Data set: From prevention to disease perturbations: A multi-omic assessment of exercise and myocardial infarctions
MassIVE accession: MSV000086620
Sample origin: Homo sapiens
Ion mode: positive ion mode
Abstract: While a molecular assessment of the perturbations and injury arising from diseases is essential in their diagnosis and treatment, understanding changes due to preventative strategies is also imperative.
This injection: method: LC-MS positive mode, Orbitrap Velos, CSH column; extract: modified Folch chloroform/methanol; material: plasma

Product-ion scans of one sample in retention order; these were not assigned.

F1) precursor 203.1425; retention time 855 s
118.951 | 13
123.129 | 13
135.160 | 17
143.095 | 39
145.039 | 36
159.174 | 18
161.123 | 100
175.181 | 71
185.167 | 65
188.173 | 21

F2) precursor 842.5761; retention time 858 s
327.192 | 13
406.001 | 15
556.482 | 28
624.323 | 100
726.307 | 11
746.346 | 22
757.507 | 20
780.082 | 37
799.427 | 16
828.437 | 48

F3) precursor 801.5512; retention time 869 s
99.084 | 5
172.901 | 6
184.073 | 100
219.174 | 12
344.711 | 6
419.444 | 6
427.368 | 6
500.444 | 12
527.139 | 6
776.600 | 5

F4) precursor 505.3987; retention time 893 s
420.803 | 3
444.270 | 2
445.262 | 3
446.890 | 4
486.674 | 6
487.422 | 14
488.483 | 3
496.856 | 19
497.504 | 4
505.405 | 100

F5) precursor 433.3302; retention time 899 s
85.087 | 38
99.074 | 16
127.039 | 56
141.088 | 72
148.961 | 50
275.071 | 100
289.087 | 82
293.100 | 23
307.136 | 21
320.926 | 10

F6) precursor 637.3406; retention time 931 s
255.078 | 2
281.130 | 4
311.141 | 9
337.193 | 5
367.204 | 14
375.112 | 6
385.214 | 4
431.175 | 36
449.131 | 3
637.344 | 100

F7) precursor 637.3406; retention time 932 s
311.159 | 5
337.202 | 4
353.199 | 6
367.236 | 12
375.127 | 41
385.235 | 4
417.162 | 4
431.192 | 100
581.276 | 4
637.344 | 40

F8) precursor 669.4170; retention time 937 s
369.176 | 7
587.300 | 7
609.320 | 10
611.289 | 100
613.257 | 14
625.463 | 7
632.895 | 8
650.506 | 5
651.418 | 20
660.163 | 7

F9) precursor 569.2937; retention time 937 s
401.107 | 20
457.169 | 100
513.232 | 16

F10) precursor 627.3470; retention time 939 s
339.320 | 92
340.238 | 100
341.236 | 69
342.341 | 26
343.333 | 13
345.160 | 15
469.321 | 66
569.327 | 10
609.494 | 19
610.592 | 11

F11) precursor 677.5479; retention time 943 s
125.000 | 4
184.073 | 100
185.077 | 27
186.077 | 12

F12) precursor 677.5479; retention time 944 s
184.039 | 100
184.990 | 21
185.995 | 3
658.540 | 11
659.540 | 4

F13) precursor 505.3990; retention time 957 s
389.228 | 13
419.948 | 12
420.863 | 28
444.815 | 24
446.851 | 25
487.443 | 79
488.439 | 20
489.196 | 11
496.812 | 100
497.426 | 21

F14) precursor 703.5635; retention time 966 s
184.084 | 100
184.965 | 20
185.988 | 4
684.534 | 12
685.545 | 4

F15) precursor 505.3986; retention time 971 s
392.929 | 10
445.227 | 30
446.383 | 10
447.321 | 12
469.401 | 8
475.568 | 9
486.461 | 20
487.469 | 64
488.329 | 13
497.040 | 100

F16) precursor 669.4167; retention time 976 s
544.520 | 3
611.377 | 100
612.253 | 3
651.597 | 4
652.556 | 3

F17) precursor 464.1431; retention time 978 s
147.065 | 7
149.045 | 23
341.018 | 15
342.017 | 9
343.015 | 100
359.030 | 8
360.031 | 10
361.027 | 38
387.106 | 7
431.086 | 23

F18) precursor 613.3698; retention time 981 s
444.181 | 8
445.184 | 10
499.240 | 5
500.243 | 47
501.246 | 100
556.304 | 6
557.309 | 27
613.370 | 2

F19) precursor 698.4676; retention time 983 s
517.575 | 16
518.510 | 9
520.615 | 7
535.550 | 8
611.313 | 99
638.427 | 100
639.424 | 75
679.631 | 6
680.503 | 11
681.521 | 15

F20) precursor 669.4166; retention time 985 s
284.142 | 4
544.467 | 9
545.474 | 6
563.054 | 5
584.322 | 6
587.405 | 7
589.902 | 8
611.410 | 100
624.516 | 6
651.217 | 12

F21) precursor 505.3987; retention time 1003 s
281.257 | 8
445.325 | 13
447.258 | 16
453.018 | 14
459.403 | 8
486.651 | 9
487.548 | 51
488.358 | 17
496.943 | 100
505.404 | 77

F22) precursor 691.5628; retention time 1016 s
125.000 | 4
184.073 | 100
185.077 | 27
186.077 | 11

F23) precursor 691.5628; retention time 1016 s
184.014 | 100
185.006 | 21
186.028 | 3
672.560 | 12
673.545 | 4

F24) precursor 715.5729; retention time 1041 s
184.023 | 100
574.439 | 15
697.504 | 14

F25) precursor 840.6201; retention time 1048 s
502.299 | 37
657.487 | 28
729.447 | 9
755.537 | 9
780.373 | 31
781.460 | 82
782.510 | 100
804.622 | 43
805.597 | 14
840.614 | 25

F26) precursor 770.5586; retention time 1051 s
184.024 | 100
185.004 | 24
186.048 | 6
645.510 | 9
646.537 | 13
710.513 | 3

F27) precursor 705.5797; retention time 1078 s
184.058 | 100
184.980 | 19
186.005 | 3
686.529 | 12
687.539 | 4

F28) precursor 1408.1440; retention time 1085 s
685.631 | 3
686.648 | 3
703.753 | 90
704.587 | 100
705.488 | 22
717.650 | 4
718.658 | 4
886.748 | 53
887.680 | 72
888.631 | 18

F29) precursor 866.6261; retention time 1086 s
347.186 | 3
626.553 | 3
724.030 | 2
806.802 | 4
807.650 | 19
808.581 | 100
828.705 | 5
848.673 | 15
849.582 | 3
866.630 | 6

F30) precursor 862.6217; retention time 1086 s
520.468 | 46
538.458 | 11
682.532 | 3
700.600 | 2
844.600 | 100

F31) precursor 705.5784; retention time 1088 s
184.040 | 100
184.988 | 19
186.008 | 3
686.554 | 12
687.555 | 4

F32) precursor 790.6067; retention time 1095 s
184.046 | 100
262.200 | 5
524.303 | 7
526.371 | 5
610.639 | 9
649.543 | 27
731.510 | 8
732.553 | 21
754.531 | 4
755.579 | 4

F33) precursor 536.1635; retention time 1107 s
147.066 | 20
149.045 | 33
221.084 | 13
223.064 | 9
281.051 | 100
299.062 | 42
326.966 | 15
341.018 | 16
344.976 | 10
415.037 | 43

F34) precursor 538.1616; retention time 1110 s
147.066 | 33
149.045 | 53
281.051 | 86
282.051 | 41
283.048 | 100
299.061 | 34
300.062 | 16
301.059 | 38
343.015 | 19
417.035 | 73

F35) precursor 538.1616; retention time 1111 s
281.067 | 9
282.043 | 6
283.027 | 12
299.002 | 2
504.146 | 6
505.086 | 42
520.070 | 18
521.074 | 100
521.694 | 2

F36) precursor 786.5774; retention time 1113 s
125.000 | 5
164.008 | 3
184.073 | 100
185.077 | 40
186.077 | 42
187.081 | 10
623.504 | 3
645.484 | 9

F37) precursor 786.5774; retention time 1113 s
184.018 | 100
185.008 | 43
186.008 | 41
187.014 | 12
645.457 | 33
663.517 | 3
743.426 | 43

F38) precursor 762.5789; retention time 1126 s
125.000 | 5
184.073 | 100
185.077 | 40
186.078 | 39
187.081 | 7

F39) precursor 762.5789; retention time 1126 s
184.096 | 100
185.016 | 43
186.033 | 35
187.051 | 5

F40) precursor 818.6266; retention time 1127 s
184.026 | 100
677.433 | 2
759.531 | 9
760.547 | 28
780.636 | 24
783.674 | 4

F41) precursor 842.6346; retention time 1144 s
125.000 | 3
146.982 | 30
184.073 | 100
513.236 | 4
637.521 | 13
659.500 | 84
783.493 | 10

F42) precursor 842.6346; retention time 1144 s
184.075 | 2
659.496 | 12
782.546 | 3
783.533 | 100
784.631 | 19

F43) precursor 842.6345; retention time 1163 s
184.099 | 3
782.708 | 15
783.585 | 32
784.599 | 100
807.610 | 2

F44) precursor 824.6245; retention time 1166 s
100.925 | 3
124.999 | 3
162.956 | 5
184.073 | 100
185.077 | 12
186.078 | 3
198.089 | 14
614.452 | 2
765.541 | 2

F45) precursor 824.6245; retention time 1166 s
184.032 | 11
185.076 | 3
528.145 | 4
625.622 | 4
641.483 | 8
764.524 | 11
765.454 | 100
766.505 | 66
806.673 | 3
807.563 | 5

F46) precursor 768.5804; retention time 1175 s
184.034 | 100
185.006 | 18
186.109 | 4
481.367 | 2
526.273 | 4
527.269 | 8
528.276 | 2
587.627 | 2
708.509 | 4
709.495 | 12

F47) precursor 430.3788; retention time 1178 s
136.089 | 6
163.146 | 8
164.099 | 57
165.095 | 100
166.109 | 10
205.118 | 65
387.340 | 17
401.364 | 10
411.382 | 10
412.407 | 7

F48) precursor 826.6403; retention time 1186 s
184.075 | 27
464.463 | 18
643.515 | 13
766.814 | 16
767.534 | 100
768.603 | 81
790.534 | 14
794.603 | 8
796.439 | 7
808.699 | 16

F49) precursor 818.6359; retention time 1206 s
184.031 | 29
458.314 | 3
635.619 | 3
689.938 | 3
758.505 | 14
759.577 | 28
760.578 | 100

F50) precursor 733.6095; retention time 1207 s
184.078 | 100
185.066 | 17
714.635 | 13
715.639 | 4

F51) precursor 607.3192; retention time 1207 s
223.052 | 23
224.055 | 14
279.114 | 100
280.117 | 89
297.125 | 18
298.128 | 16
336.180 | 12
343.085 | 13
494.193 | 16
607.321 | 51

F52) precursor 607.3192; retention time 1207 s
223.074 | 26
241.084 | 36
279.163 | 100
280.120 | 89
297.158 | 34
298.157 | 29
335.236 | 32
336.213 | 43
494.225 | 71
550.280 | 100

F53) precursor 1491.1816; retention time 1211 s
713.625 | 2
731.639 | 54
732.659 | 3
745.655 | 3
760.614 | 84
761.604 | 4
774.646 | 9
943.682 | 100
944.687 | 5

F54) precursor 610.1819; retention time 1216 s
147.066 | 9
149.045 | 14
221.084 | 38
266.999 | 22
281.051 | 28
285.010 | 21
299.062 | 11
355.070 | 100
400.985 | 19
415.037 | 10

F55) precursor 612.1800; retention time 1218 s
149.045 | 27
221.084 | 51
266.999 | 26
281.051 | 28
283.048 | 23
285.009 | 27
355.070 | 64
356.070 | 39
357.067 | 100
402.982 | 29

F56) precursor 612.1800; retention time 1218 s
221.058 | 4
281.073 | 4
283.009 | 4
355.055 | 58
356.104 | 41
357.053 | 100
371.048 | 3
373.067 | 5
579.024 | 9
595.193 | 4

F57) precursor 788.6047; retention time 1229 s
184.038 | 100
185.039 | 28
186.025 | 10

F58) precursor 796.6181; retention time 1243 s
184.054 | 100
508.493 | 3
613.613 | 5
737.527 | 29

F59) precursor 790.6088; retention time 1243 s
125.000 | 4
184.073 | 100
185.077 | 44
186.078 | 42
187.081 | 9

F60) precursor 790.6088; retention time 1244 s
184.039 | 100
185.033 | 43
186.033 | 43
187.031 | 10
188.103 | 2
527.451 | 3
649.582 | 6
731.447 | 3
747.535 | 6

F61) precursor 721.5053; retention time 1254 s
184.035 | 100
184.979 | 16
186.085 | 8
280.250 | 9
281.324 | 3
480.264 | 3
596.524 | 6
597.566 | 6
663.523 | 4
703.294 | 2

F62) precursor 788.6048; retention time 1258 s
184.027 | 100
184.991 | 24
186.036 | 10
664.598 | 3
745.660 | 3

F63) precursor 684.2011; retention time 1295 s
147.066 | 13
149.045 | 21
221.084 | 40
225.043 | 18
281.051 | 20
341.018 | 100
355.070 | 49
359.028 | 43
400.984 | 15
429.088 | 22

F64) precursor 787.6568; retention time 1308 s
184.039 | 100
185.059 | 29
186.080 | 11
769.631 | 26

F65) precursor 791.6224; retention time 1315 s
125.000 | 5
184.073 | 100
185.077 | 33
186.077 | 24
187.081 | 2

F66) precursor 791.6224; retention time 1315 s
184.025 | 100
185.051 | 32
186.057 | 22
187.023 | 2
762.048 | 7

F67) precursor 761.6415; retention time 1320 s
184.059 | 100
185.039 | 15
742.695 | 15
743.778 | 3

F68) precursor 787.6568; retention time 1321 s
184.057 | 100
185.103 | 25
186.070 | 9
769.661 | 25

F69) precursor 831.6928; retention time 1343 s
184.017 | 100
801.959 | 3
813.663 | 10

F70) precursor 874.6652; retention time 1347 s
184.021 | 100
554.359 | 2
564.405 | 4
691.625 | 3
813.616 | 2
814.581 | 18
815.524 | 10
823.496 | 2
855.688 | 2
856.641 | 3

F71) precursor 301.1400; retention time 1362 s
171.164 | 3
199.058 | 2
240.246 | 3
245.173 | 5
270.160 | 2
282.319 | 4
283.302 | 100

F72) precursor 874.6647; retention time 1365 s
184.061 | 16
526.331 | 4
690.638 | 3
813.940 | 11
814.693 | 100
815.565 | 49

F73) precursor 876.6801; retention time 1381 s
183.988 | 100
590.375 | 3
692.535 | 14
693.504 | 11
816.557 | 13
817.582 | 4

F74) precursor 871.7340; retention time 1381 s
113.962 | 20
184.072 | 62
232.753 | 25
253.918 | 23
330.200 | 19
426.040 | 24
430.768 | 22
688.535 | 100
828.421 | 22

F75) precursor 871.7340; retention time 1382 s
572.422 | 8
633.457 | 11
687.679 | 6
688.564 | 100
748.579 | 6
812.487 | 82
813.548 | 10
852.709 | 5
853.744 | 14
854.771 | 6

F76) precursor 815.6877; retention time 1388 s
184.047 | 100
184.996 | 19
186.022 | 4
796.692 | 13
797.680 | 18

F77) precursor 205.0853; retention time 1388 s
107.986 | 42
136.906 | 44
205.087 | 100

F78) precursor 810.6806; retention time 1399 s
124.999 | 3
146.982 | 7
184.073 | 100
185.076 | 7
278.285 | 2
279.287 | 2
626.580 | 6
627.587 | 51
751.581 | 24
810.671 | 6

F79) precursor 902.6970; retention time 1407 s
184.028 | 100
592.483 | 7
719.747 | 5
841.673 | 5
842.665 | 65
843.667 | 28
845.507 | 6
846.466 | 3
883.673 | 4
884.735 | 4

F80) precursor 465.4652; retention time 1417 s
373.361 | 4
375.352 | 3
391.382 | 16
393.376 | 4
411.387 | 100
412.105 | 3

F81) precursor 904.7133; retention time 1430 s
184.018 | 100
618.586 | 7
721.642 | 3
843.600 | 12
844.654 | 64
845.681 | 17
868.634 | 3
886.628 | 6
887.704 | 6
904.710 | 21

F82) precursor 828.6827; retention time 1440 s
184.031 | 100
575.545 | 3
576.481 | 2
632.662 | 4
633.756 | 4
768.791 | 5
798.383 | 40
799.303 | 8
810.769 | 4
819.102 | 3

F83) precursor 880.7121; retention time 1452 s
184.046 | 100
592.553 | 4
696.680 | 3
697.684 | 5
819.663 | 3
820.691 | 21
821.700 | 13
822.759 | 4
861.779 | 5
862.621 | 6

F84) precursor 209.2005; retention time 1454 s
139.123 | 25
148.998 | 100
166.998 | 52
182.211 | 23
189.969 | 4
191.036 | 82

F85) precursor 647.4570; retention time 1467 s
147.117 | 1
189.164 | 1
347.178 | 6
385.230 | 2
403.240 | 2
441.292 | 16
442.295 | 4
591.397 | 4
592.400 | 1
647.459 | 100

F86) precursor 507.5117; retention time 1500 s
415.448 | 4
417.441 | 2
433.441 | 19
435.442 | 3
453.439 | 100
454.138 | 3

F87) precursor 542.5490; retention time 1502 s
225.005 | 67
243.015 | 49
256.263 | 52
257.267 | 74
284.272 | 31
284.289 | 36
311.294 | 50
312.300 | 51
500.321 | 100
519.481 | 33

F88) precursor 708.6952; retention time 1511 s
411.370 | 9
581.511 | 9
582.397 | 6
632.559 | 62
650.585 | 100
651.409 | 5
663.361 | 20
673.541 | 11
690.477 | 39
691.403 | 25

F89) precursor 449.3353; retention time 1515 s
142.133 | 73
149.007 | 10
289.108 | 35
290.202 | 100
291.141 | 100
307.205 | 14
308.160 | 25
309.270 | 38
391.038 | 9
431.335 | 31

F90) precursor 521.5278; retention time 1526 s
429.469 | 4
431.515 | 3
447.503 | 21
449.472 | 3
467.496 | 100
468.299 | 4

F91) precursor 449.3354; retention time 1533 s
85.080 | 44
141.129 | 98
142.104 | 68
289.135 | 57
290.128 | 100
291.171 | 79
308.197 | 29
309.165 | 30
431.324 | 49
432.337 | 17

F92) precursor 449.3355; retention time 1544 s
102.957 | 25
149.023 | 100
150.026 | 73
211.806 | 30
232.983 | 36
238.236 | 32
250.997 | 30
289.044 | 51
307.057 | 52
359.677 | 31

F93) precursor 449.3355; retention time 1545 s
85.086 | 41
141.092 | 100
142.169 | 80
143.133 | 25
289.127 | 31
290.155 | 65
291.233 | 93
308.192 | 27
309.262 | 29
431.364 | 45

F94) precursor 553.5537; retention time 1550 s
97.101 | 47
117.851 | 53
313.183 | 100
315.371 | 45
319.257 | 49
335.234 | 44
435.509 | 46
481.503 | 75
538.142 | 44
553.549 | 88

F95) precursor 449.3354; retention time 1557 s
103.972 | 29
108.991 | 30
148.009 | 32
149.023 | 100
150.027 | 83
154.876 | 30
289.048 | 78
301.281 | 30
307.060 | 39
379.164 | 31

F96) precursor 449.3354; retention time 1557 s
141.092 | 93
142.129 | 75
143.158 | 22
289.134 | 36
290.167 | 100
291.105 | 78
308.234 | 22
309.175 | 29
393.114 | 13
431.381 | 45

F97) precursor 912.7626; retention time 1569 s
911.036 | 100

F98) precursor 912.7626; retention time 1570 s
599.657 | 2
601.536 | 100
613.496 | 4
615.519 | 3
877.779 | 4
895.144 | 7
895.774 | 53

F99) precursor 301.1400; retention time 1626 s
105.078 | 8
149.196 | 12
173.155 | 15
177.151 | 8
189.058 | 14
205.229 | 16
240.960 | 8
245.208 | 39
269.014 | 8
283.278 | 100

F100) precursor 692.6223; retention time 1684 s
369.308 | 62
370.299 | 100
371.336 | 35
407.354 | 6
413.270 | 4
414.500 | 6
656.797 | 4
673.794 | 5
675.421 | 81
684.084 | 6
